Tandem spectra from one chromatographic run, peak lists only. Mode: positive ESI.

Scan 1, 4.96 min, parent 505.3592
81.071 (67), 85.032 (72), 95.087 (84), 97.071 (90), 107.087 (87), 111.116 (130), 135.116 (374), 136.116 (90), 153.129 (1000), 154.132 (203), 155.143 (101), 171.139 (510), 172.145 (55), 173.142 (87), 189.154 (64), 222.105 (81), 238.113 (67), 261.149 (110), 265.057 (90), 269.198 (87), 271.162 (75), 272.170 (55), 277.188 (87), 316.276 (75), 330.210 (87)

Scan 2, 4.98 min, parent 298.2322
130.065 (44), 135.121 (28), 145.053 (43), 157.089 (25), 158.064 (48), 159.070 (965), 160.076 (112), 162.045 (30), 167.068 (21), 168.081 (147), 171.151 (23), 172.079 (574), 173.086 (89), 176.083 (21), 177.052 (23), 182.099 (23), 183.069 (68), 184.078 (1000), 185.084 (857), 186.092 (274), 187.094 (73), 188.087 (21), 196.071 (21), 198.088 (202), 199.097 (76), 210.852 (24), 212.106 (48), 214.122 (63), 222.798 (25), 240.163 (22), 275.069 (22), 287.101 (25)

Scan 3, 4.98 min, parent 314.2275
120.080 (71), 130.067 (53), 132.053 (94), 143.070 (57), 146.064 (161), 147.070 (67), 156.087 (87), 158.070 (105), 159.072 (971), 160.074 (121), 162.056 (149), 169.090 (61), 172.077 (273), 174.056 (225), 175.066 (1000), 176.070 (199), 184.075 (294), 185.013 (56), 185.083 (107), 186.062 (228), 187.094 (79), 188.070 (437), 189.079 (166), 190.084 (90), 197.081 (84), 198.093 (225), 200.075 (248), 202.086 (71), 212.111 (84), 226.124 (113), 240.143 (87), 245.098 (76), 263.125 (59), 298.217 (72), 312.229 (678), 312.338 (53)

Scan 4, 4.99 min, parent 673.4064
136.123 (43), 153.133 (47), 169.098 (75), 203.013 (60), 208.038 (49), 211.129 (125), 264.051 (45), 273.170 (60), 275.048 (57), 289.135 (55), 290.166 (70), 315.108 (632), 316.112 (221), 317.114 (45), 317.228 (57), 333.114 (215), 334.124 (47), 358.199 (60), 359.196 (47), 362.077 (51), 381.263 (1000), 382.263 (234), 383.263 (45), 390.194 (45), 438.289 (47), 476.226 (74), 503.250 (558), 504.239 (102), 505.239 (81), 521.194 (83), 527.319 (470), 528.327 (77), 529.332 (43), 537.826 (45), 543.264 (49), 561.374 (70)

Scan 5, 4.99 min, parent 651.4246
83.086 (67), 85.028 (54), 101.057 (30), 107.084 (37), 111.044 (84), 111.116 (51), 112.048 (29), 115.078 (68), 129.060 (50), 130.130 (26), 133.106 (31), 135.119 (290), 139.039 (27), 143.108 (64), 147.066 (62), 153.129 (943), 154.134 (66), 171.141 (1000), 172.145 (28), 173.142 (63), 174.158 (28), 183.059 (28), 189.152 (113), 195.067 (27), 198.102 (29), 211.102 (27), 213.070 (72), 214.085 (34), 239.097 (250), 254.069 (27), 257.104 (42), 264.289 (27), 275.116 (48), 276.117 (43), 293.127 (121), 321.191 (33)

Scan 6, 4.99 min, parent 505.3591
95.087 (112), 97.067 (114), 107.091 (48), 111.116 (173), 112.122 (71), 130.137 (54), 135.120 (198), 153.132 (1000), 154.132 (69), 161.105 (39), 171.141 (586), 172.140 (71), 173.150 (52), 189.128 (54), 201.011 (37), 240.173 (60), 278.186 (46), 289.135 (42), 295.193 (40), 397.086 (42), 423.485 (79), 485.296 (52)

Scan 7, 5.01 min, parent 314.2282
132.044 (79), 144.044 (75), 146.064 (318), 147.067 (175), 156.081 (55), 158.062 (71), 159.072 (862), 160.074 (129), 162.056 (92), 168.088 (61), 172.080 (279), 173.077 (40), 174.056 (343), 175.065 (1000), 176.071 (142), 183.075 (41), 184.078 (135), 185.085 (43), 186.085 (134), 188.073 (503), 189.078 (224), 198.097 (184), 199.095 (53), 200.079 (55), 202.087 (81), 212.104 (65), 214.090 (36), 230.122 (57), 240.141 (41), 242.155 (51), 245.110 (36), 254.150 (37), 268.168 (39), 296.205 (38), 298.223 (52), 312.234 (523)

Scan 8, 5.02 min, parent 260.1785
130.065 (144), 146.057 (191), 147.078 (110), 156.073 (139), 162.061 (120), 175.064 (1000), 176.065 (254), 186.057 (211), 187.056 (139), 188.060 (182), 189.073 (144), 190.084 (115), 207.111 (105), 222.095 (191), 258.153 (153)

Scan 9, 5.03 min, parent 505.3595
69.075 (50), 83.086 (40), 87.072 (36), 101.058 (50), 107.091 (67), 109.102 (35), 111.051 (35), 111.125 (40), 135.122 (353), 136.116 (43), 153.129 (1000), 154.131 (99), 171.141 (357), 172.137 (65), 189.182 (33), 193.128 (41), 213.163 (36), 221.117 (32), 252.041 (32), 273.138 (32), 297.101 (38), 313.189 (59), 315.211 (33), 316.227 (46), 326.237 (53), 384.162 (30), 401.072 (33), 402.196 (41), 434.203 (43), 503.292 (47)

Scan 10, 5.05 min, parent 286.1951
102.008 (21), 132.083 (24), 146.063 (208), 147.070 (93), 156.081 (21), 159.073 (45), 160.080 (31), 172.086 (24), 174.056 (33), 175.065 (533), 176.074 (35), 177.065 (26), 186.058 (1000), 187.062 (90), 188.073 (206), 189.079 (54), 200.075 (93), 201.078 (64), 202.090 (70), 214.087 (26), 216.097 (23), 246.847 (22), 276.912 (21), 284.199 (23), 284.333 (21)

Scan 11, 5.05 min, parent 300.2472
159.070 (258), 160.078 (50), 168.085 (54), 172.078 (271), 173.086 (85), 184.078 (403), 185.084 (244), 186.094 (91), 187.089 (36), 198.090 (52), 199.094 (34), 298.218 (1000)

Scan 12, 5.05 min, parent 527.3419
153.129 (90), 159.001 (119), 169.048 (101), 187.060 (310), 188.069 (76), 203.022 (101), 211.136 (892), 212.133 (108), 229.151 (79), 239.266 (72), 245.100 (94), 260.171 (144), 263.057 (152), 270.187 (159), 283.162 (72), 287.177 (105), 289.146 (94), 301.158 (97), 302.155 (79), 323.132 (65), 331.149 (69), 349.168 (87), 356.931 (51), 357.189 (1000), 358.195 (199), 359.193 (76), 375.195 (90), 381.269 (534), 382.260 (383), 436.291 (79)

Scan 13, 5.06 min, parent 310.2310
105.036 (65), 117.055 (65), 130.087 (93), 155.063 (93), 158.054 (124), 159.074 (1000), 161.008 (65), 171.075 (107), 172.077 (732), 173.083 (103), 174.057 (175), 174.175 (117), 175.059 (124), 183.068 (320), 184.081 (251), 185.092 (144), 186.099 (292), 188.073 (189), 193.049 (82), 196.080 (168), 198.085 (254), 199.099 (223), 200.101 (223), 203.040 (86), 210.094 (131), 211.102 (103), 212.082 (182), 224.113 (79), 226.089 (100), 227.100 (192), 228.139 (124), 240.100 (76), 245.118 (182), 263.130 (103), 271.099 (69), 308.231 (103)

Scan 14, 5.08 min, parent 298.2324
159.070 (386), 160.074 (22), 168.081 (74), 172.078 (384), 173.084 (36), 174.093 (20), 184.078 (1000), 185.085 (510), 186.093 (90), 198.095 (101), 199.098 (43)

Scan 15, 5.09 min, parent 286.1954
91.054 (30), 108.056 (29), 120.045 (27), 130.028 (21), 133.055 (21), 136.995 (21), 146.062 (222), 147.064 (72), 148.072 (72), 149.043 (30), 159.073 (21), 160.069 (63), 161.033 (21), 162.057 (25), 163.061 (23), 172.078 (50), 174.049 (21), 175.064 (540), 176.071 (85), 185.091 (23), 186.057 (1000), 187.058 (126), 188.074 (229), 189.077 (127), 192.067 (47), 200.068 (51), 201.077 (131), 202.087 (75), 203.094 (26), 214.093 (36), 217.117 (24), 229.865 (36), 230.026 (30), 242.140 (30), 258.221 (26)

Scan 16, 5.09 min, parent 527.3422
111.118 (50), 169.048 (49), 183.102 (67), 185.013 (49), 187.068 (65), 191.114 (59), 193.119 (40), 194.975 (65), 202.115 (38), 205.070 (36), 211.130 (622), 212.134 (92), 213.135 (47), 229.141 (41), 231.152 (43), 242.163 (43), 248.090 (56), 264.123 (50), 271.109 (58), 287.123 (47), 289.027 (67), 298.219 (68), 310.117 (54), 310.262 (58), 317.126 (94), 330.151 (38), 357.191 (1000), 358.183 (68), 367.152 (54), 367.286 (49), 378.263 (41), 381.259 (664), 382.263 (360), 383.295 (49), 415.236 (40), 525.291 (45)

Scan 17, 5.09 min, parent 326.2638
82.073 (106), 146.024 (88), 148.018 (123), 152.148 (81), 158.062 (77), 159.069 (567), 160.074 (345), 161.049 (85), 168.088 (106), 169.090 (109), 172.076 (962), 173.094 (148), 175.074 (137), 176.067 (102), 178.032 (81), 179.139 (134), 182.086 (120), 183.067 (275), 184.075 (243), 185.084 (254), 188.086 (70), 190.032 (81), 196.080 (70), 198.093 (821), 199.018 (81), 199.096 (278), 200.102 (155), 215.112 (67), 219.169 (74), 224.103 (88), 238.123 (81), 239.147 (109), 247.087 (70), 256.176 (88), 310.307 (74), 324.236 (1000)

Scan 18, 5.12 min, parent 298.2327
130.067 (27), 145.055 (44), 158.064 (28), 159.071 (920), 160.075 (31), 168.083 (168), 172.080 (699), 173.084 (105), 174.091 (27), 183.070 (23), 184.079 (1000), 185.086 (392), 186.093 (211), 187.091 (21), 198.095 (76), 199.101 (33), 214.123 (42)

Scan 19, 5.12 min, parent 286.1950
108.083 (33), 129.078 (25), 130.065 (22), 133.048 (24), 144.044 (27), 146.063 (184), 147.064 (58), 158.094 (30), 160.080 (23), 169.082 (21), 174.057 (149), 175.067 (338), 176.070 (70), 186.058 (1000), 187.061 (101), 188.072 (219), 189.082 (57), 200.072 (131), 201.087 (59), 202.093 (55), 203.092 (42), 214.085 (20), 233.221 (28), 235.162 (20), 268.169 (25)

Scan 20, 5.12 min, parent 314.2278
98.973 (86), 132.042 (78), 134.996 (134), 146.062 (479), 147.073 (210), 149.021 (110), 158.074 (137), 159.070 (798), 162.057 (376), 172.082 (237), 173.086 (108), 174.061 (199), 175.065 (1000), 176.065 (134), 183.071 (110), 184.087 (100), 185.081 (81), 186.094 (199), 188.073 (454), 189.082 (226), 190.085 (118), 198.093 (153), 200.101 (277), 202.097 (126), 203.092 (153), 204.032 (78), 209.079 (81), 210.085 (129), 221.102 (97), 227.100 (105), 229.093 (83), 245.104 (167), 267.199 (83), 298.215 (188), 301.823 (100), 312.202 (298)

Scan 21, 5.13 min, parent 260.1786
124.059 (228), 133.107 (181), 146.067 (244), 156.041 (228), 161.106 (244), 175.064 (1000), 186.053 (725), 187.056 (244), 188.075 (347), 190.085 (386), 219.113 (158), 241.172 (252)

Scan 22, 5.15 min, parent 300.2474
150.073 (37), 159.070 (974), 160.075 (156), 163.062 (32), 168.084 (61), 172.078 (920), 173.082 (153), 174.083 (55), 175.062 (30), 176.082 (38), 183.071 (71), 184.080 (502), 185.084 (293), 186.093 (134), 187.087 (44), 191.997 (30), 198.099 (53), 199.100 (33), 200.109 (69), 206.086 (24), 216.105 (37), 239.148 (32), 242.161 (48), 243.157 (50), 256.167 (25), 270.198 (22), 298.218 (1000)

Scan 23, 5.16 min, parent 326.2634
125.070 (31), 159.070 (200), 160.075 (43), 161.049 (32), 170.061 (43), 172.080 (549), 173.084 (272), 180.054 (22), 182.095 (28), 183.074 (48), 184.077 (279), 185.087 (97), 186.093 (112), 187.100 (26), 188.069 (28), 189.181 (23), 198.094 (483), 199.100 (107), 200.112 (72), 225.115 (36), 227.130 (28), 228.149 (36), 242.144 (40), 243.157 (31), 254.161 (29), 271.110 (31), 306.224 (23), 324.235 (1000)

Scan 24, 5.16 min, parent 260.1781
101.058 (168), 146.067 (179), 147.070 (257), 158.062 (229), 162.054 (145), 172.079 (156), 175.064 (1000), 176.070 (190), 179.114 (156), 186.099 (123), 188.072 (346), 189.073 (173)

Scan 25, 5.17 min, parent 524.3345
85.033 (232), 129.057 (91), 153.130 (275), 154.129 (121), 159.001 (97), 169.049 (238), 171.137 (248), 187.057 (144), 203.023 (101), 211.133 (651), 226.036 (91), 227.095 (91), 245.036 (107), 247.138 (97), 252.042 (97), 263.048 (94), 273.181 (114), 280.168 (111), 300.098 (128), 311.118 (141), 331.126 (104), 332.775 (128), 335.175 (111), 336.156 (91), 351.161 (94), 354.946 (94), 356.737 (111), 357.198 (936), 381.261 (1000), 382.278 (107), 387.230 (94), 391.015 (107), 415.240 (138), 423.250 (101), 507.292 (111), 509.303 (104)

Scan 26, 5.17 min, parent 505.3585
93.066 (41), 95.089 (39), 107.087 (45), 109.103 (28), 111.120 (78), 135.118 (323), 136.124 (43), 153.131 (1000), 154.134 (105), 171.140 (604), 172.146 (35), 189.152 (39), 190.155 (26), 227.088 (23), 503.351 (63)

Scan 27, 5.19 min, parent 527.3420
124.991 (37), 153.125 (48), 159.001 (39), 169.049 (111), 187.056 (52), 193.004 (34), 193.132 (29), 203.024 (48), 209.079 (59), 211.133 (1000), 212.136 (126), 221.035 (41), 227.103 (40), 229.165 (33), 245.114 (38), 263.037 (55), 272.139 (48), 284.161 (33), 287.210 (29), 299.126 (39), 307.910 (34), 323.137 (29), 340.093 (34), 353.206 (39), 355.219 (29), 357.188 (939), 358.195 (233), 368.350 (42), 381.263 (697), 382.268 (254), 383.271 (32), 397.150 (57), 415.236 (79), 434.283 (31), 516.954 (37), 525.306 (40)

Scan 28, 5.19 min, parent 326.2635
145.059 (41), 159.072 (327), 160.078 (167), 161.081 (39), 168.080 (56), 172.080 (726), 173.083 (198), 174.057 (44), 175.068 (33), 176.073 (38), 183.079 (35), 184.079 (354), 185.084 (161), 186.095 (87), 190.041 (75), 196.080 (32), 197.081 (39), 198.093 (390), 199.095 (105), 200.099 (60), 209.125 (35), 210.094 (65), 213.107 (57), 214.122 (30), 224.113 (44), 225.116 (38), 246.117 (65), 253.146 (35), 256.167 (51), 268.179 (62), 270.187 (32), 280.199 (54), 282.177 (30), 306.179 (39), 307.206 (35), 324.235 (1000)

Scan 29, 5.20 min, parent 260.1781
130.072 (77), 145.101 (113), 146.066 (73), 147.068 (393), 158.062 (83), 174.066 (63), 175.068 (1000), 176.067 (197), 177.098 (77), 186.058 (93), 188.073 (220), 189.084 (150), 202.079 (100), 258.145 (87)

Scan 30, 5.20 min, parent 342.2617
93.078 (160), 114.968 (198), 132.050 (171), 158.060 (321), 159.071 (1000), 160.074 (289), 161.073 (166), 162.058 (171), 167.000 (187), 168.089 (155), 172.078 (497), 175.068 (192), 176.073 (353), 183.063 (257), 184.072 (160), 188.069 (235), 196.071 (139), 197.078 (155), 198.094 (337), 198.156 (171), 199.103 (166), 200.063 (171), 203.022 (171), 215.093 (139), 224.104 (144), 225.116 (214), 226.122 (166), 242.113 (150), 253.136 (155), 272.170 (305), 296.289 (476), 297.310 (235), 298.190 (214), 301.114 (139), 324.232 (219), 340.230 (657)

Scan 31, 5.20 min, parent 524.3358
111.046 (128), 136.124 (95), 151.136 (108), 153.130 (167), 167.156 (92), 171.002 (95), 171.139 (236), 172.154 (89), 183.004 (95), 185.091 (102), 191.026 (115), 203.095 (72), 209.088 (134), 211.132 (941), 214.141 (89), 221.108 (148), 229.141 (134), 245.036 (79), 263.112 (69), 283.141 (98), 299.104 (92), 305.138 (85), 329.122 (85), 331.207 (66), 337.032 (102), 341.258 (92), 347.147 (151), 349.192 (66), 357.187 (1000), 381.264 (974), 382.281 (85), 391.158 (108), 411.207 (69), 416.237 (72), 433.261 (89), 479.403 (72)

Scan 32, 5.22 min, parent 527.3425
71.055 (57), 98.980 (31), 169.051 (185), 171.068 (41), 171.152 (33), 183.102 (27), 187.067 (87), 188.060 (25), 200.803 (32), 203.131 (35), 211.133 (796), 212.134 (79), 219.009 (32), 227.023 (32), 229.160 (32), 243.156 (31), 245.045 (40), 263.058 (51), 263.854 (59), 281.139 (35), 302.155 (27), 316.264 (33), 317.240 (49), 319.162 (28), 329.137 (61), 340.234 (29), 349.156 (37), 357.192 (776), 358.197 (196), 381.262 (1000), 382.265 (115), 411.226 (27), 433.247 (28), 439.225 (32), 452.237 (48), 525.350 (40)

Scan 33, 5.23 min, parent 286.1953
114.961 (57), 115.056 (47), 120.087 (43), 132.042 (43), 134.064 (41), 144.005 (40), 146.063 (415), 147.069 (124), 158.062 (41), 161.049 (55), 170.069 (33), 172.078 (54), 173.092 (45), 174.059 (135), 174.970 (24), 175.064 (840), 176.070 (138), 183.059 (36), 185.083 (48), 186.058 (1000), 186.173 (22), 187.063 (216), 188.074 (266), 189.082 (24), 191.044 (52), 198.112 (43), 199.084 (50), 200.072 (143), 201.082 (116), 202.093 (104), 205.089 (71), 213.181 (33), 215.103 (38), 269.276 (43), 284.204 (54), 284.336 (60)

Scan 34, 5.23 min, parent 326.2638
111.045 (46), 123.117 (80), 128.059 (69), 130.058 (57), 142.001 (61), 144.051 (67), 145.055 (57), 159.069 (179), 160.077 (170), 168.092 (53), 169.082 (57), 172.078 (637), 173.084 (269), 175.063 (52), 177.047 (52), 183.073 (153), 184.078 (397), 185.082 (114), 186.099 (113), 191.000 (52), 198.092 (332), 199.099 (208), 200.108 (71), 202.115 (48), 210.090 (73), 225.114 (53), 227.119 (55), 236.101 (50), 238.123 (55), 240.134 (48), 247.088 (48), 254.161 (52), 256.197 (67), 281.203 (48), 308.234 (63), 324.234 (1000)

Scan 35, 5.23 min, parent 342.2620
85.103 (148), 119.098 (195), 129.071 (142), 149.137 (166), 154.065 (130), 158.061 (385), 159.070 (1000), 172.076 (521), 173.087 (195), 174.055 (178), 175.068 (272), 176.061 (201), 184.087 (231), 185.083 (314), 186.098 (645), 188.051 (160), 196.071 (178), 198.100 (178), 200.108 (172), 211.111 (130), 214.087 (213), 225.126 (154), 226.125 (136), 228.148 (136), 240.134 (178), 243.146 (172), 244.161 (154), 252.143 (183), 254.171 (183), 296.304 (314), 301.136 (231), 302.155 (154), 322.198 (225), 322.759 (160), 324.233 (260), 340.240 (467)

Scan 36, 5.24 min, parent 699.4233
130.065 (146), 153.125 (91), 169.040 (154), 171.060 (111), 172.145 (79), 187.056 (75), 200.072 (87), 211.127 (198), 212.140 (138), 251.091 (123), 303.153 (107), 315.108 (783), 316.108 (328), 317.127 (130), 333.124 (411), 357.192 (281), 358.194 (138), 359.172 (134), 374.159 (130), 387.279 (75), 407.278 (1000), 408.281 (182), 409.189 (87), 409.298 (198), 410.303 (99), 424.089 (79), 450.287 (99), 451.286 (87), 458.207 (87), 503.245 (427), 529.214 (95), 531.298 (91), 537.221 (87), 553.341 (186), 554.337 (138), 671.304 (158)

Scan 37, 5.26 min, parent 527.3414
85.032 (76), 86.099 (50), 95.087 (56), 127.037 (46), 149.004 (44), 159.057 (65), 161.138 (50), 169.048 (117), 171.160 (41), 184.069 (54), 187.053 (213), 188.069 (41), 193.119 (41), 207.102 (52), 211.134 (552), 212.136 (48), 214.132 (56), 247.077 (43), 247.148 (67), 268.179 (37), 277.230 (56), 284.687 (57), 298.190 (39), 301.147 (43), 332.147 (39), 357.191 (1000), 358.193 (183), 381.261 (909), 381.963 (24), 382.259 (280), 383.273 (37), 396.173 (59), 433.234 (68), 525.306 (56)

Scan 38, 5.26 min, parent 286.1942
70.995 (34), 95.087 (39), 99.888 (37), 146.063 (278), 147.073 (36), 158.066 (50), 162.078 (78), 172.078 (34), 174.056 (123), 175.066 (567), 176.073 (84), 184.069 (32), 185.083 (47), 186.058 (1000), 187.061 (200), 188.077 (269), 191.132 (31), 196.786 (39), 199.064 (54), 200.073 (81), 201.074 (57), 202.087 (84), 203.090 (50), 213.126 (39), 216.067 (42), 244.181 (37), 255.046 (62), 266.158 (57), 284.338 (75)

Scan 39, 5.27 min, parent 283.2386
83.040 (143), 137.010 (124), 149.025 (84), 174.057 (195), 175.072 (223), 182.069 (88), 185.013 (92), 186.056 (1000), 188.074 (267), 189.075 (120), 200.079 (127), 201.074 (124), 210.084 (147), 214.094 (139), 245.188 (80), 247.138 (108)

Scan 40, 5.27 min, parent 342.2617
115.077 (312), 132.042 (193), 147.073 (229), 153.133 (174), 159.071 (707), 162.053 (248), 172.075 (413), 173.083 (184), 175.062 (523), 176.073 (248), 184.087 (184), 185.091 (248), 186.086 (606), 188.075 (844), 196.079 (220), 198.096 (688), 202.088 (450), 212.103 (266), 214.126 (349), 217.033 (248), 229.141 (193), 256.126 (220), 258.143 (294), 271.099 (340), 272.107 (275), 282.187 (184), 283.195 (321), 296.287 (266), 297.304 (220), 301.141 (248), 302.144 (376), 315.222 (202), 324.229 (707), 340.233 (1000)

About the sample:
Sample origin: Pseudomonas aeruginosa
MS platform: microTOF LC
Study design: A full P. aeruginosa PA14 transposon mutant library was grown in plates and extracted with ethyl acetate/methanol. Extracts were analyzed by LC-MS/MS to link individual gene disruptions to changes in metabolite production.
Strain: PA14
Extract: ethyl acetate/methanol
Genotype: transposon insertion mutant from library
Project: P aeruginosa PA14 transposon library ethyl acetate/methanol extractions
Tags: proteomics
